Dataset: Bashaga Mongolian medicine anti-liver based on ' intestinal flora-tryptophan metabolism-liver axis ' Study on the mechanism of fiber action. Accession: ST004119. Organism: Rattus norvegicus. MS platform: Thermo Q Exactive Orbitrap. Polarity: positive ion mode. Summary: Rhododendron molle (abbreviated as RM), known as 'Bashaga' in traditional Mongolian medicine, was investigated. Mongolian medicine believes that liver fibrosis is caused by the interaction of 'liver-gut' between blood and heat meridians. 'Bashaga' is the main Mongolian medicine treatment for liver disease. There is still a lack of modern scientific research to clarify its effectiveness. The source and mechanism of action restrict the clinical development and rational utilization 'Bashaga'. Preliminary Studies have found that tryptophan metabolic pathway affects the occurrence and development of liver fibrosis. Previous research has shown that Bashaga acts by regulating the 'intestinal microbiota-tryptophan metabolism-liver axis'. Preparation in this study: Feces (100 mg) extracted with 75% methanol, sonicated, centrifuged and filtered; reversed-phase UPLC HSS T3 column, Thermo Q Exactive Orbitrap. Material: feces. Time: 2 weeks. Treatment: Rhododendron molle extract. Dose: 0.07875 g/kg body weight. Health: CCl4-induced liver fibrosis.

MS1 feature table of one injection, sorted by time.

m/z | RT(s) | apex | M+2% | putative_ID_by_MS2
167.1431 | 559 | 3.5e6 | - |
209.1900 | 559 | 3.4e6 | - |
181.1588 | 559 | 3.4e6 | - |
396.2195 | 559 | 3.3e6 | - |
153.1275 | 559 | 3.1e6 | - |
157.1224 | 559 | 2.9e6 | - |
135.1170 | 559 | 2.9e6 | - |
171.1380 | 559 | 2.8e6 | - |
191.1795 | 559 | 2.8e6 | - |
466.3054 | 559 | 2.8e6 | - |
429.3188 | 561 | 5.6e6 | - |
436.3397 | 561 | 3.8e6 | - |
396.3473 | 561 | 3.2e6 | - |
437.3420 | 561 | 2.8e6 | - |
485.3602 | 561 | 2.5e6 | - |
455.3518 | 561 | 2.5e6 | - |
425.3413 | 563 | 1.9e7 | - |
407.3309 | 563 | 6.4e6 | - |
427.3570 | 565 | 5.1e7 | 4 | C29H47O2+
409.3464 | 565 | 4.6e7 | 5 | C29H45O+
324.2896 | 565 | 1.0e7 | - |
177.1639 | 565 | 9.8e6 | - |
391.3358 | 565 | 6.5e6 | - |
441.3725 | 567 | 6.1e6 | - |
423.3620 | 567 | 4.1e6 | - |
441.3363 | 567 | 3.0e6 | - |
607.4540 | 567 | 2.5e6 | - |
365.3050 | 569 | 5.4e6 | - | C23H41O3+
414.4303 | 574 | 2.5e7 | 4 |
371.2945 | 576 | 9.4e6 | - | C25H39O2+
424.3268 | 576 | 2.9e6 | - |
309.2423 | 576 | 2.6e6 | - |
299.2580 | 578 | 6.3e7 | 2 |
281.2475 | 578 | 1.9e7 | - | C18H33O2+
253.2525 | 578 | 1.7e7 | - | C17H33O+
263.2369 | 578 | 1.3e7 | - |
524.3712 | 578 | 1.3e7 | 5 | LPC 18:0, C26H54NO7P [M+H]+
245.2264 | 578 | 5.6e6 | - | C18H29+
396.2043 | 578 | 4.3e6 | - |
321.2400 | 578 | 3.2e6 | - |
368.4249 | 580 | 5.7e7 | 3 |
455.3343 | 584 | 1.4e7 | - |
441.3726 | 586 | 7.7e7 | 5 |
423.3619 | 586 | 5.0e7 | 5 |
466.3295 | 586 | 3.4e6 | - |
732.5460 | 586 | 3.3e6 | - |
405.3516 | 586 | 3.1e6 | - |
354.3002 | 588 | 3.7e6 | - | C21H40NO3+
688.5197 | 591 | 4.0e6 | - |
644.4938 | 593 | 5.6e6 | - |
255.2318 | 593 | 5.2e6 | - | C16H31O2+
469.3290 | 593 | 4.1e6 | - |
429.3362 | 593 | 4.0e6 | - | C28H45O3+
287.2580 | 593 | 3.9e6 | - |
269.2475 | 595 | 2.7e7 | - |
237.2212 | 595 | 1.1e7 | - |
600.4678 | 595 | 5.2e6 | - | C30H62O10 [M+NH4]+
219.2107 | 595 | 5.0e6 | - | C16H27+
568.4272 | 597 | 3.6e6 | 9 |
269.2838 | 597 | 2.5e6 | - |
407.3156 | 599 | 1.2e7 | - | C25H43O4+
556.4420 | 599 | 5.9e6 | - |
283.2631 | 599 | 5.8e6 | - |
265.2526 | 599 | 3.7e6 | - | C18H33O+
512.4159 | 601 | 6.7e6 | 4 |
437.3625 | 601 | 4.1e6 | - | C27H49O4+
300.2897 | 603 | 1.9e7 | - |
263.2370 | 603 | 1.1e7 | - | C18H31O+
337.2736 | 603 | 9.7e6 | - |
355.2842 | 603 | 9.6e6 | - |
468.3898 | 603 | 5.1e6 | - |
245.2263 | 603 | 3.5e6 | - |
424.3634 | 606 | 5.3e6 | - |
379.3207 | 606 | 4.9e6 | - | C24H43O3+
363.3105 | 606 | 4.6e6 | - |
385.2925 | 606 | 4.0e6 | - |
429.3191 | 606 | 3.5e6 | - |
417.2434 | 606 | 3.2e6 | - |
380.3370 | 606 | 2.6e6 | - |
341.2663 | 608 | 4.6e6 | - |
319.2843 | 608 | 4.6e6 | - | Triethylene Glycol Monododecyl Ether, C18H38O4 [M+H]+
419.3253 | 608 | 3.2e6 | - |
526.3951 | 608 | 3.1e6 | - | C26H56NO9+
482.3688 | 612 | 4.3e6 | - |
279.2319 | 612 | 3.1e6 | - | C18H31O2+
489.3663 | 614 | 1.3e7 | 6 |
439.3572 | 614 | 1.2e7 | - |
449.3736 | 614 | 4.2e6 | - | C27H49N2O3+
421.3465 | 614 | 3.8e6 | - |
331.2243 | 616 | 3.1e6 | - | C19H32NaO3+
313.2736 | 618 | 9.4e6 | 2 |
281.2475 | 618 | 6.0e6 | - |
438.3427 | 618 | 4.1e6 | - |
309.2423 | 618 | 3.3e6 | - |
355.2841 | 618 | 2.6e6 | - |
112.0183 | 620 | 1.7e7 | - |
464.2900 | 623 | 6.3e6 | - |
446.2643 | 623 | 3.6e6 | - |
497.3604 | 623 | 2.9e6 | - |
394.3164 | 623 | 2.9e6 | - |
